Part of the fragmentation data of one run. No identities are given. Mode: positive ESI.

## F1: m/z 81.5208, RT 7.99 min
56.9650;1000

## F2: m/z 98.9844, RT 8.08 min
56.0498;179
56.0533;50
57.0451;135
58.0291;75
67.9566;48
72.0448;70
86.8903;56
98.9845;1000

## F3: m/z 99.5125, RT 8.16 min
56.0498;1000
56.9651;436
57.0450;399
58.0290;408
63.0099;345

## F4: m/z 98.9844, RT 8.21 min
54.0341;50
56.0498;188
56.9837;53
57.0450;93
58.0291;87
72.0447;54
72.9371;57
98.9844;1000

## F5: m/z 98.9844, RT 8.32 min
56.0497;145
57.0451;75
71.0604;60
72.0448;63
98.9844;1000

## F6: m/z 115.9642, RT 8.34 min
57.9351;143
70.0653;1000
74.9378;112
92.9481;63

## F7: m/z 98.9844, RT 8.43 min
53.0387;55
56.0498;184
57.0450;110
58.0291;97
98.9844;1000

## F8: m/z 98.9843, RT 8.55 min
56.0499;146
57.0451;76
67.0603;44
67.9223;46
72.0447;62
98.9844;1000

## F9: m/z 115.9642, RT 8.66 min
57.9352;103
70.0654;1000
74.9378;117
92.9483;63

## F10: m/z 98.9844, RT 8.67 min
56.0499;171
57.0450;150
71.0606;60
72.9379;57
98.9845;1000

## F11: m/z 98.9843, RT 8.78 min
55.0421;60
56.0498;167
56.0528;53
57.0452;118
67.8985;57
72.9371;56
98.9845;1000

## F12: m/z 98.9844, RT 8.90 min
56.0498;122
57.0450;109
58.0294;53
72.0449;72
98.9843;1000

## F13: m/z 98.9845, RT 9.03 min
56.0212;43
56.0498;83
57.0450;81
58.0289;57
98.9844;1000

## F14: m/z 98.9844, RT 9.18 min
54.0806;56
56.0498;193
57.0452;113
98.9844;1000

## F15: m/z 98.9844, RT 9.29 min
55.8922;47
56.0498;160
57.0450;89
58.0289;62
98.9843;1000

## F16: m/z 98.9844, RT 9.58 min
56.0498;102
57.0453;75
78.0807;63
98.9845;1000

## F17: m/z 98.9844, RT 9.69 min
54.0337;49
56.0498;135
57.0452;66
58.0290;79
62.9233;54
98.9844;1000

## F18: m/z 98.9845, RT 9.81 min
52.0064;55
56.0499;169
57.0451;80
58.0291;65
70.9983;59
98.9845;1000

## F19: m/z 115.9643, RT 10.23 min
57.9352;87
70.0654;1000
74.9379;143
92.9484;54

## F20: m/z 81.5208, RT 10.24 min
56.9650;1000
76.5156;103
79.0545;50

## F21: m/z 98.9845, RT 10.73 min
56.0498;139
57.0450;107
58.0292;56
69.8785;56
98.9843;1000

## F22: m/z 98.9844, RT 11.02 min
56.0498;112
57.9351;57
69.0554;62
98.9845;1000

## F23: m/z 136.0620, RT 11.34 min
53.9394;92
67.0295;92
91.0546;190
92.0247;155
94.0398;85
119.0356;315
136.0619;1000

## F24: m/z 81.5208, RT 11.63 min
56.9650;1000
67.5102;171
76.5156;74

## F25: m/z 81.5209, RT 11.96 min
56.9651;1000
79.0547;43

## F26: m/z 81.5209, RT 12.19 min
54.0341;73
56.9650;1000
79.0544;50

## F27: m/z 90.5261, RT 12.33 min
56.9650;299
57.9351;1000
70.0656;59
72.0810;423

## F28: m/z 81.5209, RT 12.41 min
56.9650;1000
62.6403;44
67.5102;76
68.5866;43
69.4686;44
73.7750;44
76.5153;105
79.0545;53

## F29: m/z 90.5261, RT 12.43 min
56.9650;363
57.9351;1000
72.0809;406
74.9378;64

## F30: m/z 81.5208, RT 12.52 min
54.0342;81
56.9651;1000
65.9041;48
79.0542;55

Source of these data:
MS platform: Orbitrap Fusion Lumos
Study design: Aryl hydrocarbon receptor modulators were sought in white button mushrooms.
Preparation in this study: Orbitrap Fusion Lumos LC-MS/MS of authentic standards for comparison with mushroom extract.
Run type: standard
Material: 2-aminobenzothiazole
Project: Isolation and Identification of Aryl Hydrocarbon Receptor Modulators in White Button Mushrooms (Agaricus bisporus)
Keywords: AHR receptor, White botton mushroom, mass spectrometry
